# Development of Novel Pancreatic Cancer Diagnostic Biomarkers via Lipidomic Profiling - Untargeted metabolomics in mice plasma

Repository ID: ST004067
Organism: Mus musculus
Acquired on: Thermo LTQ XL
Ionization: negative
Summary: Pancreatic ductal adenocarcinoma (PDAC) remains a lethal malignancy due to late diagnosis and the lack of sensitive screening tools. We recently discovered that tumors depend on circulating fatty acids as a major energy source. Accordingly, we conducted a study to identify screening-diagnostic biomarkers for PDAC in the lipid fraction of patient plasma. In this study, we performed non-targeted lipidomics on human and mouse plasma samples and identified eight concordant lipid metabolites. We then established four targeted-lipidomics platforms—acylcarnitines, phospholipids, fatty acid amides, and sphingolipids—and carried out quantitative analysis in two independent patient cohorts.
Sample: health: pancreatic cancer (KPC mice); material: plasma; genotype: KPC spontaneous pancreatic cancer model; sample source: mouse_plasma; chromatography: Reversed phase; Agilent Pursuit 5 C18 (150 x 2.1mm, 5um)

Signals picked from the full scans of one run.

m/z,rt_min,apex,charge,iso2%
213.0,0.14,2.9e4,-,-
213.0,0.45,3.0e4,-,-
219.0,0.45,3.0e4,-,-
173.0,0.49,2.7e4,-,-
147.0,0.79,2.5e4,-,-
219.0,0.92,2.6e4,-,-
160.8,1.01,7.5e5,-,-
162.8,1.01,7.5e5,-,-
164.8,1.01,2.7e5,-,-
154.9,1.01,1.3e5,-,-
268.8,1.07,4.6e5,-,-
124.0,1.07,3.3e5,-,-
150.9,1.07,2.9e5,-,-
270.8,1.07,2.8e5,-,-
266.8,1.07,2.8e5,-,-
152.9,1.07,2.6e5,-,-
215.0,1.08,2.2e6,-,-
217.0,1.08,7.0e5,-,-
94.9,1.08,4.5e5,-,-
269.1,1.09,3.8e5,-,-
92.9,1.09,2.6e5,-,-
119.0,1.09,1.8e5,-,-
278.8,1.10,2.5e5,-,-
288.9,1.10,2.3e5,-,-
286.9,1.10,2.3e5,-,-
276.8,1.10,2.2e5,-,-
101.0,1.10,2.0e5,-,-
218.9,1.10,1.8e5,-,-
220.9,1.10,1.7e5,-,-
249.1,1.13,1.2e6,-,-
179.1,1.16,6.5e5,-,-
228.9,1.16,2.8e5,-,-
225.1,1.16,2.3e5,-,-
296.9,1.17,2.8e5,-,-
113.0,1.17,2.2e5,-,-
89.0,1.22,2.3e5,-,-
119.0,1.22,1.6e5,-,-
250.1,1.23,2.1e5,-,-
103.0,1.24,8.2e5,-,-
113.0,1.26,1.3e6,-,-
